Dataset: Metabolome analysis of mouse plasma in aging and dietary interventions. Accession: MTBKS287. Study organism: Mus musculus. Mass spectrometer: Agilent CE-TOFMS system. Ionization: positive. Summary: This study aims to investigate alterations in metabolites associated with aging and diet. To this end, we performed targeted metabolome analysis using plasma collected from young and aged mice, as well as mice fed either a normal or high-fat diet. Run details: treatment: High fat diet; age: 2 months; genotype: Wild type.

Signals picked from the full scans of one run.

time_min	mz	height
11.64	135.024	3.6e3
11.65	116.996	4.9e3
11.65	67.138	4.2e3
11.65	487.358	3.0e3
11.65	165.014	2.4e3
11.65	164.984	2.3e3
11.66	106.087	1.6e4
11.68	66.249	7.6e3
11.68	87.084	2.5e3
11.69	66.653	4.4e3
11.70	68.997	5.3e3
11.70	68.016	4.3e3
11.70	66.992	3.1e3
11.70	101.013	3.0e3
11.70	203.152	2.9e3
11.72	65.972	9.3e3
11.72	413.330	3.1e3
11.73	251.073	2.9e3
11.74	66.024	8.9e3
11.75	66.160	1.2e4
11.75	162.995	3.5e3
11.76	65.939	9.4e3
11.76	355.281	5.8e3
11.76	68.022	4.2e3
11.76	182.038	2.9e3
11.76	165.015	2.5e3
11.77	66.427	5.7e3
11.80	67.021	3.1e3
11.80	83.149	2.4e3
11.82	55.037	1.0e4
11.85	66.540	5.1e3
11.85	165.006	2.8e3
11.86	66.160	1.3e4
11.86	68.079	2.6e3
11.89	66.719	4.5e3
11.90	64.020	2.7e3
11.92	129.033	1.1e4
11.93	65.747	1.4e4
11.95	97.211	2.3e3
11.96	385.290	2.6e3
